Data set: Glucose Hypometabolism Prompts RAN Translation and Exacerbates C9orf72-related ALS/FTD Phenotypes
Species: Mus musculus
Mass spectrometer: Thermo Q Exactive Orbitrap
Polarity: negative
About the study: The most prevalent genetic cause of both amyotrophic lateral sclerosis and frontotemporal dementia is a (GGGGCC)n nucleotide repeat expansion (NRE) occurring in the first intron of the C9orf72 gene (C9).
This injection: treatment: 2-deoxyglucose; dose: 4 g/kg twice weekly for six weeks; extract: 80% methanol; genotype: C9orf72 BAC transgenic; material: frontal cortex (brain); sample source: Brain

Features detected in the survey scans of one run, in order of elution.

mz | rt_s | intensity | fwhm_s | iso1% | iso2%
235.039 | 498 | 4.2e4 | 6 | - | -
88.012 | 498 | 3.8e4 | 33 | - | -
213.026 | 498 | 3.3e4 | 14 | - | -
125.044 | 498 | 3.1e4 | 10 | - | -
445.205 | 498 | 2.9e4 | 8 | - | -
201.113 | 498 | 2.9e4 | 8 | - | -
210.983 | 499 | 1.3e5 | 24 | - | -
234.033 | 499 | 1.3e5 | 30 | - | -
125.900 | 499 | 1.1e5 | 23 | - | -
228.000 | 499 | 1.0e5 | 32 | - | -
252.145 | 499 | 9.4e4 | 17 | - | -
161.009 | 499 | 8.6e4 | 11 | - | -
196.073 | 499 | 8.6e4 | 8 | - | -
493.212 | 499 | 6.9e4 | 10 | - | -
233.041 | 499 | 6.1e4 | 12 | - | -
140.968 | 499 | 6.0e4 | 12 | - | -
191.039 | 499 | 4.7e4 | 13 | - | -
250.057 | 499 | 4.7e4 | 10 | - | -
160.061 | 499 | 4.6e4 | 12 | - | -
89.041 | 499 | 4.4e4 | 7 | - | -
187.061 | 499 | 4.1e4 | 13 | - | -
100.012 | 499 | 3.4e4 | 10 | - | -
161.035 | 499 | 3.3e4 | 6 | - | -
132.012 | 499 | 3.3e4 | 13 | - | -
251.041 | 499 | 3.1e4 | 18 | - | -
381.031 | 499 | 2.8e4 | 13 | - | -
427.155 | 500 | 1.7e5 | 10 | - | -
211.082 | 500 | 1.5e5 | 12 | - | -
409.110 | 500 | 6.4e4 | 10 | - | -
290.051 | 500 | 4.8e4 | 7 | - | -
311.115 | 500 | 3.3e4 | 7 | - | -
428.131 | 500 | 3.0e4 | 5 | - | -
325.042 | 501 | 1.2e5 | 13 | - | -
185.082 | 501 | 5.9e4 | 135 | - | -
381.115 | 501 | 5.4e4 | 8 | - | -
198.090 | 501 | 4.1e4 | 10 | - | -
229.997 | 501 | 3.4e4 | 23 | - | -
118.014 | 501 | 2.8e4 | 12 | - | -
391.099 | 501 | 2.7e4 | 7 | - | -
142.020 | 503 | 1.9e5 | 35 | - | -
